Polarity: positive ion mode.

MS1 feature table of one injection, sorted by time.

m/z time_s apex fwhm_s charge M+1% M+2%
321.965 67 5.0e1 6 - - -
215.981 67 1.0e1 4 - - -
205.954 67 3.6e1 8 - - -
531.061 67 1.9e1 3 - - -
261.054 67 1.7e1 6 - - -
189.035 67 1.4e1 5 - - -
259.960 68 1.6e1 5 - - -
362.998 69 3.5e1 4 - - -
113.966 70 3.0e1 4 - - -
139.037 70 2.0e1 4 - - -
277.111 71 1.9e1 5 - - -
347.018 71 1.1e1 2 - - -
143.964 72 1.2e1 3 - - -
113.965 73 3.2e1 11 - - -
247.040 74 3.8e1 5 - - -
128.952 74 2.5e1 6 - - -
130.969 76 2.9e1 6 - - -
396.034 76 1.3e1 3 - - -
152.058 76 4.3e1 6 - - -
101.024 77 1.7e1 4 - - -
111.029 77 1.3e1 8 - - -
130.087 78 4.5e1 3 - - -
136.064 78 3.9e1 3 - - -
115.043 78 1.6e1 5 - - -
161.094 79 4.6e1 2 - - -
217.132 79 4.5e1 2 - - -
124.040 79 2.2e1 5 - - -
130.965 80 2.4e1 5 - - -
158.963 81 4.0e1 8 - - -
125.027 81 1.7e1 5 - - -
141.961 81 4.9e1 20 - - -
143.034 81 3.0e1 3 - - -
157.014 81 1.4e1 4 - - -
461.973 81 1.3e1 4 - - -
129.014 81 1.2e1 5 - - -
158.966 82 3.2e1 9 - - -
261.062 82 3.0e1 7 - - -
141.025 82 1.9e1 4 - - -
143.961 82 1.3e1 8 - - -
231.011 83 2.0e1 4 - - -
128.955 84 2.6e1 6 - - -
285.961 84 2.4e1 3 - - -
134.037 84 1.2e1 5 - - -
433.972 85 1.5e1 4 - - -
123.062 85 1.1e1 4 - - -
191.022 85 1.7e1 5 - - -
299.966 85 1.1e1 4 - - -
117.939 85 1.1e1 8 - - -
286.974 86 1.3e1 5 - - -
247.049 86 1.3e1 7 - - -
228.054 88 3.8e1 4 - - -
277.037 88 1.7e1 7 - - -
104.110 88 1.6e1 6 - - -
257.949 88 1.5e1 3 - - -
123.010 89 3.3e1 3 - - -
185.012 89 3.0e1 6 - - -
444.958 89 2.0e1 4 - - -
171.025 89 1.0e1 5 - - -
673.187 89 4.8e1 3 - - -
452.995 89 3.9e1 5 - - -
568.142 89 2.9e1 2 - - -
148.060 89 1.6e1 7 - - -
243.992 89 1.6e1 6 - - -
682.916 90 3.1e1 3 - - -
189.124 90 3.1e1 4 - - -
322.590 90 1.9e1 11 - - -
643.164 90 1.6e1 4 - - -
392.985 90 1.5e1 5 - - -
147.031 90 5.1e1 4 - - -
175.027 90 5.0e1 4 - - -
442.981 90 4.7e1 2 - - -
263.962 90 2.8e1 4 - - -
187.111 90 2.2e1 3 - - -
347.983 90 2.1e1 3 - - -
193.038 90 2.0e1 4 - - -
335.954 91 2.9e1 3 - - -
188.097 91 1.8e1 3 - - -
229.154 91 4.8e1 3 - - -
291.954 92 2.6e1 3 - - -
346.127 92 1.9e1 5 - - -
360.146 93 1.0e1 4 - - -
153.042 94 2.5e1 5 - - -
143.961 94 1.5e1 3 - - -
113.966 94 2.8e1 8 - - -
261.059 95 2.1e1 6 - - -
256.130 95 2.7e1 6 - - -
145.935 96 1.2e1 6 - - -
143.958 97 1.8e1 5 - - -
112.958 97 1.1e1 6 - - -
170.084 97 2.0e1 5 - - -
228.971 98 5.0e1 5 - - -
128.956 98 2.8e1 5 - - -
256.964 98 2.1e1 6 - - -
186.962 99 1.3e1 4 - - -
114.972 100 1.1e1 13 - - -
124.049 100 2.1e1 8 - - -
127.039 100 1.0e1 8 - - -
121.066 101 1.8e1 8 - - -
139.011 102 1.9e1 5 - - -
129.018 102 1.1e1 5 - - -
305.972 102 1.0e1 3 - - -
141.959 102 5.0e1 13 - - -
229.956 102 1.0e1 3 - - -
143.961 104 2.8e1 3 - - -
643.176 105 2.4e1 9 - - -
186.957 106 1.7e1 6 - - -
130.969 107 3.6e1 20 - - -
143.956 107 2.2e1 6 - - -
117.938 107 1.4e1 14 - - -
145.932 108 1.8e1 4 - - -
348.060 108 1.1e1 4 - - -
643.172 109 4.1e1 3 - - -
696.077 109 1.8e1 4 - - -
514.134 109 2.9e1 3 - - -
385.085 109 1.8e1 5 - - -
267.060 111 2.5e1 4 - - -
229.157 112 5.2e1 8 - - -
145.014 112 2.1e1 4 - - -
298.568 113 1.6e1 4 - - -
355.080 113 4.3e1 4 - - -
217.954 113 3.0e1 5 - - -
213.983 113 2.9e1 3 - - -
666.074 113 2.7e1 2 - - -
643.184 113 1.4e1 4 - - -
308.088 114 5.2e1 4 - - -
230.979 115 1.1e1 4 - - -
169.015 116 5.0e1 3 - - -
205.037 116 3.4e1 7 - - -
159.030 116 1.6e1 5 - - -
636.086 117 1.2e1 3 - - -
130.047 118 1.2e1 3 - - -
247.132 119 3.1e1 3 - - -
113.965 120 5.2e1 15 - - -
241.156 120 2.7e1 6 - - -
143.963 121 1.3e1 4 - - -
233.154 122 2.7e1 4 - - -
186.958 122 2.3e1 11 - - -
258.145 123 2.4e1 4 - - -
261.059 123 2.3e1 3 - - -
116.072 123 2.4e1 5 - - -
307.082 125 1.1e1 3 - - -
186.962 126 3.5e1 3 - - -
241.158 127 2.5e1 7 - - -
139.028 127 1.1e1 5 - - -
334.168 128 3.5e1 4 - - -
114.973 128 2.0e1 9 - - -
186.960 130 2.7e1 6 - - -
478.116 131 3.2e1 2 - - -
130.968 132 5.1e1 26 - - -
481.102 132 2.2e1 4 - - -
268.112 132 1.4e1 3 - - -
115.968 133 1.1e1 4 - - -
112.959 133 1.6e1 5 - - -
173.081 134 1.3e1 4 - - -
111.024 134 1.9e1 7 - - -
307.082 134 1.0e1 6 - - -
275.115 135 3.1e1 2 - - -
111.989 135 1.2e1 4 - - -
145.935 136 1.7e1 11 - - -
356.022 139 2.1e1 2 - - -
310.146 139 1.2e1 3 - - -
193.930 140 1.1e1 7 - - -
111.019 141 2.2e1 10 - - -
115.968 141 1.3e1 4 - - -
111.984 141 1.1e1 7 - - -
325.096 142 1.3e1 5 - - -
112.960 143 1.2e1 4 - - -
179.050 144 1.7e1 7 - - -
145.931 144 1.5e1 7 - - -
115.963 144 1.4e1 4 - - -
186.960 145 3.3e1 13 - - -
111.025 146 2.1e1 5 - - -
535.140 146 1.3e1 3 - - -
143.963 146 1.1e1 8 - - -
169.051 147 3.3e1 3 - - -
114.972 148 1.7e1 23 - - -
116.070 151 1.6e1 4 - - -
279.102 151 2.6e1 3 - - -
171.027 152 3.1e1 3 - - -
452.168 153 1.1e1 4 - - -
103.056 153 2.7e1 3 - - -
149.063 153 2.4e1 4 - - -
107.049 154 1.3e1 4 - - -
139.027 154 1.1e1 4 - - -
111.020 154 2.3e1 9 - - -
379.158 156 2.8e1 2 - - -
115.966 156 1.2e1 11 - - -
434.159 156 2.8e1 5 - - -
112.963 156 1.4e1 3 - - -
186.959 157 2.9e1 4 - - -
344.079 157 1.7e1 4 - - -
111.022 158 2.7e1 7 - - -
385.122 159 2.6e1 3 - - -
281.153 160 5.0e1 3 - - -
166.084 160 1.4e1 6 - - -
156.966 160 1.1e1 6 - - -
114.969 161 2.1e1 3 - - -
145.937 162 1.3e1 6 - - -
404.153 163 3.4e1 6 - - -
221.120 163 3.3e1 5 - - -
